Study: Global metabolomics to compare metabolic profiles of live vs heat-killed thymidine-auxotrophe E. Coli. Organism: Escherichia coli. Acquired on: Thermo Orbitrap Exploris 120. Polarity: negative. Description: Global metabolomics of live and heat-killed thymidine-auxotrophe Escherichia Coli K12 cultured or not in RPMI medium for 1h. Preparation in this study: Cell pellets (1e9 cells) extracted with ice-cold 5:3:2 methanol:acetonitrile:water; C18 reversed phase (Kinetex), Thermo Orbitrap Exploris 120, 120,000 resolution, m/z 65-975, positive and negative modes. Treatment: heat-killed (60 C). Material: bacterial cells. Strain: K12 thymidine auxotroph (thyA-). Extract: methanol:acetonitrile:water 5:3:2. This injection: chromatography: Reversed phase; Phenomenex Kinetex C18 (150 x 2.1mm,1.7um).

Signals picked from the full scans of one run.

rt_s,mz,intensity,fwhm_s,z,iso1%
55,145.963,1.6e6,1,-,-
55,78.919,8.2e5,2,-,-
56,80.917,8.5e5,3,-,-
57,234.976,1.0e6,3,-,-
57,145.963,1.6e6,2,-,-
58,78.919,8.0e5,3,-,-
59,116.929,1.5e6,1,-,-
59,234.976,1.0e6,2,-,-
61,80.917,8.5e5,2,-,-
61,78.919,8.3e5,4,-,-
62,80.917,8.6e5,4,-,-
62,145.963,1.7e6,3,-,-
62,116.929,1.4e6,1,-,-
63,80.917,8.5e5,2,-,-
63,116.929,1.5e6,3,-,-
64,234.976,1.0e6,2,-,-
64,145.963,1.6e6,2,-,-
65,116.929,1.5e6,2,-,-
67,234.976,1.1e6,3,-,-
67,145.963,1.6e6,4,-,-
67,116.929,1.5e6,1,-,-
68,116.929,1.5e6,3,-,-
70,145.963,1.6e6,1,-,-
71,116.929,1.5e6,3,-,-
71,78.919,8.0e5,2,-,-
72,80.917,8.4e5,5,-,-
73,234.976,1.1e6,4,-,-
73,78.919,8.2e5,1,-,-
73,116.929,1.4e6,3,-,-
74,78.919,8.6e5,1,-,-
75,145.963,1.7e6,6,-,-
75,80.917,8.8e5,5,-,-
75,234.976,1.0e6,3,-,-
75,78.919,8.0e5,2,-,-
77,78.919,8.2e5,4,-,-
78,80.917,8.6e5,5,-,-
79,234.976,1.1e6,5,-,-
79,145.963,1.7e6,4,-,-
81,78.919,8.0e5,2,-,-
81,145.963,1.6e6,1,-,-
82,234.976,1.0e6,2,-,-
83,80.917,8.3e5,2,-,-
83,116.929,1.4e6,5,-,-
84,145.963,1.6e6,2,-,-
85,80.917,8.4e5,2,-,-
85,234.976,1.0e6,2,-,-
85,145.963,1.6e6,2,-,-
85,78.919,8.2e5,4,-,-
86,78.919,7.7e5,2,-,-
87,234.976,1.0e6,2,-,-
87,80.917,8.4e5,2,-,-
87,145.963,1.6e6,2,-,-
87,78.919,8.2e5,1,-,-
88,145.963,1.5e6,2,-,-
88,116.929,1.4e6,1,-,-
89,116.929,1.4e6,1,-,-
89,78.919,8.3e5,3,-,-
89,116.929,1.5e6,4,-,-
89,234.976,1.0e6,2,-,-
91,80.917,8.5e5,2,-,-
92,234.976,1.0e6,5,-,-
93,116.929,1.4e6,2,-,-
94,78.919,8.1e5,1,-,-
95,116.929,1.4e6,3,-,-
95,80.917,8.8e5,5,-,-
96,145.963,1.6e6,3,-,-
97,234.976,1.0e6,3,-,-
97,80.917,8.4e5,3,-,-
98,145.963,1.6e6,2,-,-
98,116.929,1.3e6,4,-,-
98,78.919,8.3e5,5,-,-
98,234.976,1.1e6,1,-,-
98,80.917,8.8e5,1,-,-
100,234.976,1.1e6,1,-,-
100,116.928,1.2e6,2,-,-
100,145.963,1.6e6,2,-,-
100,78.919,8.2e5,1,-,-
101,234.976,1.1e6,1,-,-
101,80.917,8.6e5,2,-,-
102,234.976,1.2e6,1,-,-
102,80.917,8.5e5,2,-,-
103,234.976,1.3e6,2,-,-
103,103.040,1.1e6,2,1,5
104,78.919,8.4e5,2,-,-
104,235.974,1.3e6,64,-,-
105,116.929,2.3e6,1,-,-
105,168.989,1.3e6,1,1,4
105,145.963,1.7e6,3,-,-
105,215.129,1.1e6,2,1,11
105,221.082,2.3e6,1,1,14
107,145.963,2.1e6,2,-,-
107,234.976,1.4e6,7,1,7
107,78.919,1.1e6,4,-,-
107,80.917,1.0e6,4,-,-
107,283.119,9.6e7,2,1,16
107,329.124,5.5e7,2,1,17
107,319.095,4.0e7,2,1,15
107,343.140,3.3e7,2,1,18
107,239.078,2.8e7,2,-,-
107,163.061,2.6e6,1,1,7
107,346.114,1.1e6,2,1,13
107,447.187,1.6e6,1,1,20
108,145.963,2.2e6,3,-,-
108,135.045,1.8e6,1,-,-
108,185.118,7.9e5,4,1,14
108,248.080,4.4e6,2,2,25
108,353.032,1.8e6,4,1,12
108,165.837,1.1e6,12,-,-
108,299.099,1.1e7,6,1,8
108,299.044,4.1e6,4,1,6
108,251.096,1.4e6,2,1,16
108,163.840,1.2e6,11,-,-
108,287.080,1.1e6,6,1,10
108,127.001,7.8e5,18,-,-
108,228.160,9.1e5,2,1,14
109,285.083,1.6e7,6,-,-
109,275.054,1.2e7,6,1,7
109,276.054,1.1e6,6,1,10
109,286.083,1.4e6,6,1,20
109,239.078,4.1e7,5,1,7
109,240.077,3.9e6,6,1,12
109,221.067,1.4e6,6,-,-
110,533.224,2.2e6,2,1,26
110,286.087,1.1e6,6,-,-
110,300.098,8.0e5,6,-,-
110,241.075,2.7e6,6,-,-
110,117.929,7.6e5,5,-,-
110,80.917,1.1e6,5,-,-
110,339.003,7.8e5,5,-,-
111,116.929,6.2e6,6,-,-
111,315.181,7.6e5,2,1,18
111,242.176,1.4e7,2,1,14
111,141.017,1.3e6,14,-,-
112,619.261,1.5e6,2,1,34
112,207.106,2.1e6,6,-,-
112,144.045,1.8e6,2,1,8
113,243.160,2.1e6,2,1,15
113,359.066,8.2e5,8,-,-
113,237.098,2.0e6,9,1,9
113,145.963,2.0e6,2,-,-
113,283.104,1.0e6,10,-,-
114,116.929,6.1e6,2,-,-
114,705.298,1.0e6,2,1,37
114,161.100,1.2e6,8,-,-
115,207.106,2.2e6,6,-,-
115,222.125,1.4e6,11,-,-
115,116.929,6.5e6,8,-,-
115,277.184,2.6e6,3,1,16
115,145.963,2.0e6,2,-,-
115,215.165,1.4e6,2,1,12
115,136.892,1.1e6,5,-,-
116,221.121,1.3e7,11,-,-
116,297.153,1.6e7,2,1,16
116,265.148,1.5e7,1,1,13
116,213.150,3.9e6,2,1,16
116,199.134,7.6e5,3,1,11
117,481.257,4.8e6,2,1,26
117,134.895,4.3e6,2,-,-
117,291.200,1.8e6,2,1,17
117,293.176,6.4e6,2,1,18
117,211.127,1.2e6,10,1,12
118,369.127,7.8e5,2,1,23
118,311.169,4.4e7,2,1,19
118,145.963,2.1e6,3,-,-
118,141.017,1.3e6,2,-,-
118,309.174,7.9e6,1,1,14
118,401.302,8.2e5,2,1,15
118,495.273,4.9e6,2,1,28
119,277.145,1.3e6,2,-,-
119,353.200,5.0e6,2,1,15
119,141.017,1.1e6,7,-,-
119,325.184,3.6e7,2,1,18
119,421.227,1.2e7,1,1,20
119,483.273,1.1e7,2,1,28
119,293.180,6.0e6,1,1,18
119,583.198,1.3e6,2,1,32
120,509.289,1.8e7,2,1,25
120,397.227,2.6e6,1,1,17
120,609.214,2.1e6,2,1,39
120,134.895,9.1e6,4,-,-
120,435.234,2.8e6,2,2,44
120,441.253,1.3e6,1,-,-
120,871.474,7.8e5,2,1,53
121,365.088,3.9e6,4,1,16
121,351.073,2.3e6,4,-,-
121,143.108,1.6e6,2,1,10
121,366.222,1.6e6,6,-,-
121,389.292,8.1e5,4,-,-
122,339.200,2.2e7,2,1,22
122,337.206,9.5e6,1,1,17
122,473.283,5.0e6,1,1,25
122,442.241,1.3e6,2,2,52
122,367.161,9.4e5,12,-,-
122,523.304,6.2e6,2,1,24
122,239.060,5.4e6,1,1,6
122,223.028,1.9e6,2,-,-
122,311.117,1.1e6,5,-,-
122,445.187,4.4e8,2,1,27
122,431.171,1.3e8,2,1,25
122,421.142,6.9e7,2,1,25
